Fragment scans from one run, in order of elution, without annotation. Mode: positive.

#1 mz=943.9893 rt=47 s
194.9996/5
204.0854/12
594.9692/14
790.7365/10
817.7369/14
825.8492/17
852.5536/19
857.5850/13
866.1032/12
879.8246/22
922.0107/9
943.9907/100

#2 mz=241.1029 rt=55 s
103.0764/18
105.0327/13
130.0556/15
132.1489/12
147.0810/15
183.0337/12
189.9685/8
193.7891/11
205.1225/17
207.1153/15
217.1065/17
219.0239/17
219.0563/10
220.0507/8
221.9662/8
223.0535/16
223.1278/12
225.1463/12
241.1047/100

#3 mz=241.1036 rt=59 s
159.0805/25
167.1270/20
181.0934/28
197.1216/23
203.9176/17
223.2049/26
241.1026/100

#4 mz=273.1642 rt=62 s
169.1204/29
176.9103/10
194.1106/28
218.9322/31
223.0799/12
250.9368/18
255.1596/34
273.1642/100

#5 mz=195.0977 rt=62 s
140.9558/16
151.0781/23
158.9706/22
160.9926/15
176.0002/22
176.9553/16
176.9778/100
185.0787/28
195.0999/54

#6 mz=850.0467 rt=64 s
154.9605/19
208.9217/17
241.1412/15
254.9752/19
264.9381/16
275.9779/12
285.0265/14
319.9137/14
319.9386/13
353.9201/10
471.9713/10
541.9512/10
543.9420/14
584.9611/13
604.9688/8
635.9501/10
665.8692/17
675.9225/11
675.9847/10
696.9596/10
752.7810/10
765.9351/12
807.8801/12
807.9415/21
808.0017/100
809.0075/12
815.3635/15
850.0525/26

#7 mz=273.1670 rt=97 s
127.0727/11
149.0996/6
171.1023/25
193.1519/17
203.9859/14
221.9301/15
229.0746/18
230.0069/14
232.0562/9
236.9508/23
247.0967/15
250.9347/19
255.1280/13
256.9188/17
259.1902/11
270.9198/13
271.1493/11
273.1676/100

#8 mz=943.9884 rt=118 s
288.0537/2
305.1353/5
321.9402/8
345.7592/7
379.9986/9
507.4958/8
594.9254/5
658.1015/12
682.2020/5
789.9971/5
800.7469/6
848.9462/3
854.9565/3
858.7982/12
877.8525/6
925.2484/3
940.9798/5
944.0025/100

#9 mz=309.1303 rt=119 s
101.0604/13
118.0915/10
239.0061/10
242.8824/12
246.9214/12
252.7447/10
309.1301/100

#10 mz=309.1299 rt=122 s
101.0683/14
215.8812/13
257.1931/9
266.9092/14
289.9189/10
291.0763/8
292.1646/11
309.1305/100

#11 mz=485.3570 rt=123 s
102.0911/19
103.0904/14
135.0998/12
184.1829/5
215.0481/11
284.1830/14
292.8935/18
375.2307/12
376.8024/9
427.2658/9
428.8068/8
448.3405/18
460.8449/11
475.6688/8
485.3611/100

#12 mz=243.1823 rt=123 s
102.0637/22
102.0916/100
123.1049/19
123.1178/23
128.1095/18
160.9974/21
182.9874/10
183.0951/17
212.0185/14
214.0328/13
225.1486/27
225.2174/16
226.9361/13
227.1672/18
232.0284/18
232.9333/20
241.1069/15
243.1816/71

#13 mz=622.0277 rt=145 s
215.9134/15
229.9191/19
245.9395/17
247.9330/18
275.0818/12
291.9501/16
299.1534/20
304.8881/18
353.9536/16
381.1521/16
393.9718/16
395.9784/14
409.1639/19
449.2475/36
452.9569/13
459.3326/21
472.8453/31
477.0117/22
477.9778/19
487.8594/16
504.7758/15
515.9601/18
539.9998/19
540.9962/13
588.9120/13
622.0279/100

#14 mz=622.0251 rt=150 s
246.8804/26
258.3152/6
258.9846/24
268.9203/11
270.9358/22
311.9385/20
332.8359/6
338.1066/12
349.9708/20
387.0924/6
393.9598/17
396.9538/13
422.9993/15
455.3844/18
457.9762/12
465.8644/25
475.9943/15
477.0072/25
477.9776/26
539.9404/14
540.0006/18
574.9036/22
622.0307/100

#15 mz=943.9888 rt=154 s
591.6601/8
624.9189/5
729.9526/7
752.7310/16
756.6810/10
761.8667/9
803.6396/12
829.6468/8
843.6326/18
943.9960/100

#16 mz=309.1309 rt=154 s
102.0939/11
173.1609/12
174.1634/9
186.8546/11
258.8661/6
261.0623/12
267.0718/12
272.9029/10
290.9403/12
291.1000/14
293.8996/17
307.0931/12
309.1295/100

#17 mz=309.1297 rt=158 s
112.0506/20
117.0980/19
135.0767/21
210.1208/22
222.9282/14
256.0542/23
294.2072/23
307.0619/15
307.1526/13
309.1319/100

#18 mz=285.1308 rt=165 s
92.0552/26
93.0438/21
105.0366/19
156.0095/100
157.0148/35
161.1239/23
181.0423/25
221.0617/21
265.0903/18
285.1298/81

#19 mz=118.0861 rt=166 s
99.0444/20
100.0259/28
118.0858/100

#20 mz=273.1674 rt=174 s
90.9751/19
182.1024/5
203.0596/17
212.0334/24
226.9005/17
273.1668/100

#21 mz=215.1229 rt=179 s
111.0809/79
196.9399/96
197.1160/100
213.1426/75

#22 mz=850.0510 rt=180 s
85.9151/16
228.9118/17
248.8716/17
248.9345/21
256.9666/18
299.9222/16
305.1317/19
319.9312/21
328.9745/24
337.9568/22
339.9367/29
348.8581/27
431.9427/19
563.9695/23
615.7830/42
635.9702/15
670.8013/17
675.8242/19
675.9639/17
713.2308/19
731.7192/24
787.3629/17
806.6183/17
807.8858/16
808.0079/100
809.0034/37
810.0042/19
850.0453/53

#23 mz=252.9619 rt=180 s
86.1072/25
110.1091/17
123.1147/26
137.1096/28
138.9650/20
139.0354/21
139.1294/10
193.1186/16
195.9043/29
199.9866/19
200.9933/8
202.0959/24
219.1238/18
226.9005/11
231.9317/22
233.0492/20
234.9507/100
235.1302/41
239.1753/13
245.2812/22
247.0872/14
251.1198/20
252.9587/74

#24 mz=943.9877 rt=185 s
403.8438/9
442.4941/16
476.7682/10
681.7333/5
698.7004/10
705.7191/9
745.1937/15
787.6529/3
845.7165/6
846.2436/5
921.9612/7
925.0598/5
929.6082/9
940.9729/11
941.4800/13
943.9911/100

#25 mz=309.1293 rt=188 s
84.0518/5
153.0231/5
165.1429/5
214.8877/7
245.0536/5
247.0811/8
249.1231/7
265.0906/6
267.0169/7
269.0677/5
274.0592/5
276.1600/3
277.9135/8
278.9669/3
287.0542/5
290.0413/7
290.8796/7
293.1188/5
307.1668/6
309.1306/100

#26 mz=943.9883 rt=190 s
125.0313/14
319.1127/13
342.8472/15
349.1557/18
458.1088/18
462.9723/17
483.0288/25
498.4915/13
504.8477/9
554.7802/15
566.3935/13
645.6240/14
708.7119/14
753.5898/4
765.1967/15
778.5862/12
790.3665/21
790.9993/10
881.9756/8
885.6581/12
917.8425/11
939.1722/4
940.3138/9
940.9924/12
943.9934/100

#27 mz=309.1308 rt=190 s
101.0603/9
117.0722/9
161.0709/7
193.1628/8
212.9187/7
230.9561/13
251.1198/8
268.9924/9
275.0424/8
292.9005/11
309.1300/100

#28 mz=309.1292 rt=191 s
91.0586/14
113.0583/6
115.1109/6
175.1346/6
211.2046/12
213.8756/7
217.0385/3
217.1060/6
239.0273/11
243.0311/6
245.0439/7
249.1762/7
251.1859/5
257.1866/8
264.9184/6
269.2797/6
284.0285/9
307.1506/7
307.1962/6
309.1300/100

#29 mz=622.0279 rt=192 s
210.9037/19
233.9071/19
274.9431/19
280.9959/15
289.9425/23
290.9573/14
310.9756/27
323.1129/13
374.8140/16
375.0376/17
422.7372/14
433.0730/19
433.3839/14
467.4003/19
474.8090/14
486.9317/22
508.8824/16
531.9324/19
540.0072/22
542.8273/27
557.9222/18
578.0212/19
585.8278/16
586.8597/14
595.7313/19
596.9423/20
608.9669/27
622.0327/100

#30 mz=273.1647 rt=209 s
118.9890/21
188.9731/21
190.0917/15
199.8683/21
210.9819/29
218.8968/16
244.9194/16
249.2424/26
252.9123/20
265.9893/26
271.2671/17
273.1654/100

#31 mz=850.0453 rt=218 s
231.1288/21
248.9094/16
254.9689/18
290.9135/29
359.9438/23
386.2472/22
411.9452/18
431.9470/18
442.3438/27
481.9923/21
498.0027/15
533.8915/17
545.9551/19
558.7135/21
582.9785/33
585.9442/26
587.3768/17
602.3073/27
616.8215/28
655.9807/25
662.5385/17
675.8577/30
675.9797/16
694.0345/17
696.1136/19
696.9703/18
807.9922/100
850.0401/57

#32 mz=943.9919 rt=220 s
249.1483/12
395.0483/8
414.7952/5
476.7688/16
492.2511/7
532.2410/13
612.6592/7
632.7955/7
708.2565/8
715.7065/7
728.6254/7
763.2373/3
773.0841/10
792.7988/16
835.3367/9
858.7986/11
886.9691/9
942.0619/8
943.9929/100

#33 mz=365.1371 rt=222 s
91.9807/34
159.0954/24
175.1294/22
239.1290/15
251.0250/15
259.1033/10
262.8900/16
272.0614/15
294.8291/27
303.8805/11
308.1725/15
326.0191/14
332.1243/24
338.8908/28
345.2296/28
346.9375/18
348.0549/21
349.1778/13
365.1332/100

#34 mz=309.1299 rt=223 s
111.0870/10
155.9709/8
173.1451/10
202.8749/7
266.1092/8
266.8960/9
287.8066/9
290.9314/6
293.2035/10
309.1308/100

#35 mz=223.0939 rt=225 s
113.0624/23
152.9440/30
158.0070/16
168.9985/33
186.9225/33
223.0912/100

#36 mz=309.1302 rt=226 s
101.0462/11
189.0715/10
223.0886/3
274.1478/11
284.0653/7
291.1950/7
307.1489/5
309.1286/100

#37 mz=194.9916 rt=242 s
135.0418/23
149.1309/15
158.9772/12
164.9916/12
175.9762/14
176.9577/12
176.9799/100
194.9899/36

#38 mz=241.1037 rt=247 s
127.0660/11
153.0995/17
164.0774/12
185.1574/17
186.8984/19
186.9720/14
187.9017/10
197.0089/17
223.0949/15
230.0613/21
241.1035/100

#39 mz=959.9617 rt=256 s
410.9385/24
421.9599/39
540.7231/17
556.7425/28
559.9471/19
634.6749/16
635.6887/13
638.7100/21
674.6078/21
730.1306/24
776.3204/8
902.1807/8
909.6011/19
922.1672/6
944.8687/11
949.9871/28
950.4904/39
958.0327/13
959.9679/100

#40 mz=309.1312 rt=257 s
157.0971/30
232.9212/28
240.8658/14
247.9046/38
258.8628/14
267.1498/26
269.0738/30
273.0541/35
296.1263/26
307.0267/28
309.1291/100

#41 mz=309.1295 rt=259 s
117.0980/12
161.0102/13
181.0825/13
209.0741/9
229.1587/3
230.0217/5
233.0916/9
244.9162/12
245.0814/6
246.0238/11
247.9643/8
251.9061/13
282.8852/14
289.0819/9
306.7862/7
309.1305/100

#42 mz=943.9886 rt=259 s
132.1005/12
165.0608/14
281.1328/8
283.1130/10
395.0438/7
403.8878/9
468.7058/8
470.7906/11
595.0123/7
678.2280/14
702.5906/8
726.8730/6
751.8572/20
862.9343/6
887.2703/9
929.0678/6
943.9909/100

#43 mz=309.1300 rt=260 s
165.0993/14
230.8654/12
251.1262/14
286.9158/19
299.9051/12
306.3576/5
307.0586/10
307.2610/15
309.1289/100

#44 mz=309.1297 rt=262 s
101.0724/10
135.0374/9
199.0892/13
203.0539/12
262.8837/11
291.8618/8
291.9163/9
293.1902/6
301.9709/11
309.1319/100

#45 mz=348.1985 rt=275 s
83.0487/1
113.0605/100
113.0869/2
114.0651/13
115.0717/2
151.0952/1
157.0881/2
189.0387/2
209.0367/2
245.1303/2
249.1605/2
250.9429/2
258.9398/1
267.1264/3
290.8996/1
296.8877/2
303.9499/2
310.8702/2
316.9354/2
328.3749/1
331.1670/2
331.3879/1
335.0413/2
335.8401/2

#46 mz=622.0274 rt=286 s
229.8981/16
256.9761/16
292.9312/15
325.0707/21
331.9540/18
334.9359/28
348.1071/26
350.8771/27
371.9744/20
375.9990/23
385.8010/26
410.9831/20
413.9842/17
415.9964/34
427.9826/21
429.8510/19
448.7752/21
455.9248/19
456.9672/23
465.7274/28
476.9860/21
477.9782/32
491.7605/20
534.9365/25
548.7738/20
568.9416/29
586.7542/18
622.0236/100

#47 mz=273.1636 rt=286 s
248.9156/32
254.2508/17
255.0961/13
261.9192/13
273.1662/100

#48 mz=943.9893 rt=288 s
263.1005/9
314.2014/12
546.2720/20
560.7918/10
638.6909/15
656.0959/17
701.8321/7
721.2638/16
752.7054/9
772.6472/10
789.9924/7
816.3826/5
896.5800/7
922.8219/7
925.1161/7
943.9915/100

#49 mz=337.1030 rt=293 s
125.0158/21
296.0137/13
331.2397/19
332.0049/4
335.2167/16
337.1059/100

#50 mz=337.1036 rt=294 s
117.0723/14
203.1337/14
240.2425/19
268.8328/8
295.1444/13
299.9192/13
300.0502/8
301.1759/14
318.3808/14
318.9105/11
328.9027/16
329.1990/13
329.3833/24
329.8750/12
330.8523/10
333.9567/16
337.1020/100

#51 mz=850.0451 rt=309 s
133.9911/20
245.9459/19
337.0881/22
348.9733/12
437.1886/36
438.1774/14
441.9833/11
447.0681/17
451.9236/11
460.9775/26
523.9116/19
524.7734/11
527.8986/16
529.4508/29
543.9557/13
563.9646/20
585.0139/11
589.3231/23
668.5902/16
675.9669/19
681.8064/14
734.6632/16
749.4078/20
766.6625/20
800.7015/19
807.7440/11
808.0069/100
809.0097/30

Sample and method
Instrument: maXis
Study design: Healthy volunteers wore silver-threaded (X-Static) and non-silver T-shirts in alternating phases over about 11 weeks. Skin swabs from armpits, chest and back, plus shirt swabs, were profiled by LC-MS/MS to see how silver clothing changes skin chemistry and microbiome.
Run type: blank
Method: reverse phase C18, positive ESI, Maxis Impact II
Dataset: Lululemon clothes study
